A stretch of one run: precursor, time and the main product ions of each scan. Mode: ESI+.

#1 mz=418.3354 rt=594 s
177.090 100
400.334 81
137.058 68
138.065 32
401.337 25
136.051 24
150.066 16
178.094 11
163.075 9
217.122 8
191.104 7
175.074 6
109.098 6
149.060 6
161.058 5
121.063 5
108.057 4
402.338 4
206.131 3
95.082 3
124.050 3
192.107 3
204.107 3
139.066 3
123.117 3
262.194 3
109.061 3
177.049 3

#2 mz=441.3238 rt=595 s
441.329 100
158.032 46
305.280 21
199.071 7
159.036 6
306.281 5
160.047 4
176.040 3
135.116 2
425.303 2
165.089 2
109.100 2
157.100 2
439.189 2
176.985 1
203.104 1
283.165 1
200.068 1
130.062 1
138.060 1
161.051 1
353.244 1
137.056 1
331.217 1
381.215 1
422.320 1
161.131 1
99.044 1

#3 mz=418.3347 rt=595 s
177.090 100
137.058 81
400.333 77
138.065 37
136.051 27
401.337 22
178.093 16
150.067 15
175.075 11
163.074 10
191.106 9
109.100 7
161.057 6
192.113 6
149.058 4
149.093 4
151.073 4
189.087 3
331.216 3
217.122 3
153.054 3
108.054 3
164.077 3
123.115 3
203.106 3
95.085 2
262.195 2
107.046 2

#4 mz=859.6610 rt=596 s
441.332 100
440.325 65
442.336 22
857.661 19
856.654 4
443.338 4
859.670 3
158.034 2
305.282 2
598.426 1
485.351 1

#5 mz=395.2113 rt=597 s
189.006 100
174.990 84
177.004 38
191.002 31
173.009 28
185.009 24
170.997 18
209.084 18
199.025 18
148.962 17
184.989 17
313.166 16
158.993 16
190.008 16
181.052 16
140.983 15
116.973 15
331.178 15
143.001 14
130.997 14
187.026 13
198.999 13
195.069 12
203.022 12
145.015 11
187.003 11
161.010 10
139.998 10

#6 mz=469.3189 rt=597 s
187.036 100
188.039 12
181.079 3
209.080 3
196.068 3
85.029 3
205.044 2
415.355 2
121.032 2
97.103 2
99.070 2
144.034 2
225.056 2
239.130 2

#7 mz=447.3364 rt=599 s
151.074 100
191.106 41
165.091 32
152.079 19
177.089 18
137.094 8
150.063 7
205.118 7
166.094 7
123.078 6
203.104 6
400.328 6
189.086 6
163.108 5
175.111 5
177.128 5
192.104 5
190.097 4
178.077 4
173.093 4
167.067 4
400.800 3
216.114 3
217.132 3
164.083 3
95.084 3
231.139 3
173.134 3

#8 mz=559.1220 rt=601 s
299.063 100
225.043 74
224.064 72
357.066 59
272.902 46
328.919 45

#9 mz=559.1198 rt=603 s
287.016 100
224.061 90
225.043 90
357.064 76
227.040 75
301.060 72
358.068 71
285.014 65
288.008 63
223.063 59
300.061 49
286.010 47
355.066 44
299.069 38
302.060 30
281.038 29
211.011 28
283.044 25
303.056 23
356.070 22
226.044 20
167.062 19
357.021 19
228.037 19
359.050 18
107.071 18
211.079 18
268.988 17

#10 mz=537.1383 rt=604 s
285.010 100
299.063 80
225.042 77
223.064 65
355.070 62
535.270 49
286.010 32
224.062 24
226.045 22
300.061 22
356.070 22
281.049 18
357.065 17
267.001 16
303.021 16
207.032 15
167.053 11
359.034 11
287.006 11
283.028 10
371.103 9
373.081 9
301.060 8
268.000 8
304.013 7
149.041 6
282.279 6
256.265 6

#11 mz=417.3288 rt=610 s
137.060 100
255.210 78
161.131 62
177.090 60
273.221 52
191.101 29
147.115 22
163.076 15
145.102 13
159.115 12
173.130 12
119.084 11
163.112 11
161.100 10
185.132 9
417.332 9
135.112 9
256.208 8
215.173 8
178.093 7
400.339 7
149.092 7
274.220 7
237.112 7
133.100 6
136.051 6
185.008 6
199.151 6

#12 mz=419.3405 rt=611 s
177.090 100
137.058 92
191.105 35
163.075 17
138.065 16
178.094 12
192.109 9
273.219 9
161.131 9
255.210 9
256.214 5
136.050 4
149.097 4
400.331 4
151.072 4
147.115 4
215.180 3
150.069 3
274.222 3
139.070 3
135.111 3
205.125 3
401.337 2
109.065 2
117.067 2
159.078 2
161.062 2
131.081 2

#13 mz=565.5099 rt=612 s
265.253 100
247.240 57
135.116 43
109.100 30
121.100 28
149.131 27
191.177 21
139.109 21
153.127 21
266.255 20
177.164 20
163.146 16
95.083 14
123.116 13
248.242 12
209.190 11
150.136 10
181.156 10
107.084 9
195.173 9
167.139 9
93.068 8
111.079 8
283.263 8
529.500 7
111.114 7
115.073 7
165.162 6

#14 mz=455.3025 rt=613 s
173.020 100
256.264 7
221.117 7
223.094 6
119.070 5
175.034 5
123.075 5

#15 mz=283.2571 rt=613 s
107.083 100
93.067 83
95.084 66
121.101 62
109.100 57
111.078 56
135.117 51
97.064 49
149.133 49
97.099 31
123.115 31
125.095 28
153.125 26
91.049 24
88.073 24
102.093 23
83.083 22
177.160 20
111.115 16
96.086 16
186.182 14
108.086 13
139.108 13
79.051 12
83.050 12
233.899 11
122.100 11
130.119 11

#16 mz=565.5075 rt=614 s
265.251 100
247.243 45
135.115 40
149.131 34
163.146 26
121.100 21
191.177 21
107.085 16
266.255 15
248.245 14
109.100 14
95.085 13
153.125 12
177.163 11
529.493 11
139.112 10
123.114 10
181.158 10
205.197 9
111.114 9
97.099 9
167.141 9
195.175 8
165.163 8
111.081 6
125.093 6
209.186 6
150.135 6

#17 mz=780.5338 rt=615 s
184.073 100
146.981 59
597.487 20
721.483 20
355.263 15
575.495 14
598.483 13
480.281 12
722.479 12
181.084 8
353.256 8
309.260 8
263.227 6
123.041 6
319.246 6
576.502 5
253.114 5
95.086 5
188.008 4
271.195 4
482.262 4
777.531 4
449.366 4
163.145 4
86.097 4
193.076 4
481.273 4
393.218 4

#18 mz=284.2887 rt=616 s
102.090 100
121.101 76
93.068 62
109.099 52
97.063 47
88.075 46
111.079 42
107.085 33
135.117 32
95.081 31
150.135 30
91.052 28
144.133 28
172.166 27
101.059 25
203.884 24
230.887 24
195.174 24
125.096 24
114.088 21
100.074 20
177.165 19
186.178 19
230.860 19
105.062 17
99.084 17
83.088 17
228.892 16

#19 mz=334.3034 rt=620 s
95.083 100
93.069 79
168.140 77
98.059 70
154.119 60
166.123 55
196.175 52
182.156 51
126.089 50
112.074 49
278.244 48
109.097 43
151.111 42
123.078 42
167.128 41
135.116 38
113.083 33
180.142 33
131.080 33
224.198 31
152.106 30
121.100 26
252.239 25
109.060 25
96.089 25
210.187 24
149.092 23
97.098 23

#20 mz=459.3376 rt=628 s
165.090 100
203.106 16
205.124 14
177.089 11
166.094 8
164.081 8
175.112 7
149.093 6
414.346 6
231.137 6
191.105 5
163.111 5
179.106 4
137.096 4
227.146 4
413.336 4
119.083 4
189.125 4
203.146 4
219.137 4
329.165 4
171.119 4
185.093 4
189.091 3
107.084 3
121.106 3
217.127 3
135.077 3

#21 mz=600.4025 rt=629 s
221.153 100
165.091 37
203.142 26
340.237 22
159.115 22
247.170 20
222.155 19
145.102 19
181.120 17
183.116 17
352.241 17
287.202 16
163.111 16
189.127 13
147.079 12
190.134 12
440.291 12
211.146 12
171.117 11
197.133 10
204.145 9
365.243 9
313.213 9
185.128 9
339.220 8
240.185 8
428.290 8
199.150 8

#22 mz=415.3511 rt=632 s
151.074 100
191.105 43
273.218 24
177.092 18
255.210 16
161.131 16
152.079 14
165.095 11
205.117 11
147.117 10
142.997 7
206.120 7
150.061 6
174.987 6
159.114 5
219.146 5
303.255 4
353.794 4
173.131 4
202.989 4

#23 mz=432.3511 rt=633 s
151.074 100
414.349 59
191.105 51
415.358 21
150.067 19
152.076 17
177.089 13
205.122 12
122.070 9
203.107 6
189.087 5
214.982 5
151.149 5
132.997 5

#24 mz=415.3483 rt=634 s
151.074 100
191.105 33
177.090 10
152.077 10
205.121 9
123.079 5
192.109 4
176.083 2
165.088 2
161.132 2
173.095 1
273.222 1
255.209 1
206.127 1
135.079 1
163.110 1
178.091 1
97.100 1
111.115 1
219.134 1
149.094 1
95.085 1
159.080 1
163.072 1

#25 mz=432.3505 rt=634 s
151.074 100
414.348 56
191.106 32
150.066 20
152.082 15
415.350 15
177.089 6
175.076 4
192.109 4
416.357 4
189.089 3
135.079 3
205.119 3
173.095 2
178.094 2
164.081 2
122.070 2
123.079 2
165.086 2
193.109 2
206.125 2
107.047 2
276.209 2
95.085 2
218.139 1
192.072 1
217.124 1
138.067 1

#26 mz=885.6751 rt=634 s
454.341 100
455.345 35
456.354 3
172.047 2
602.403 1
883.674 1

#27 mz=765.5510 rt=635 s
357.278 100
355.261 72
358.281 19
309.258 18
356.266 17
729.546 16
337.250 15
184.072 14
373.274 14
730.549 11
245.156 6
215.179 4
339.271 4
374.279 4
195.137 4
147.114 3
247.166 3
338.255 3
731.549 3
203.179 3
201.162 3
243.209 3
319.239 3
310.262 3
229.165 2
175.143 2
213.162 2
243.172 2

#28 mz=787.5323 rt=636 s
184.072 100
524.498 10
185.079 6
395.259 5
186.081 4
415.283 3
525.515 3
357.275 2
397.268 2
455.339 2
125.001 2
396.264 2
771.546 2
238.116 2
785.590 2
454.344 2
784.578 2
111.043 2
185.046 2
526.509 1
95.089 1
223.101 1

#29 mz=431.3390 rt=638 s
151.074 100
414.346 65
191.106 49
150.064 36
152.081 28
415.357 13
109.100 11
164.088 10
218.124 8
147.115 8
205.118 7
123.077 7
416.351 7
175.080 6
357.270 6
189.136 6
138.065 6
221.155 6
199.145 6
189.091 5
165.089 5
110.066 5
164.967 5
192.113 5
188.082 5
159.070 5

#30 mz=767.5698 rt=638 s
357.278 100
355.264 39
358.283 24
184.072 18
356.264 12
309.259 12
337.253 9
729.549 8
245.150 7
339.266 6
730.551 6
215.179 5
373.273 4
261.186 4
359.283 4
175.146 4
221.151 3
149.132 3
247.170 3
340.269 3
243.210 3
310.260 3
161.134 2
229.193 2
163.146 2
147.113 2
222.155 2
321.260 2

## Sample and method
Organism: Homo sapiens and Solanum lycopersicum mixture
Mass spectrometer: maXis
Material: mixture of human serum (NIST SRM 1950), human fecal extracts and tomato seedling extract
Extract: 70/30 methanol/water, SPE Oasis HLB
Serum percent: 75
Study: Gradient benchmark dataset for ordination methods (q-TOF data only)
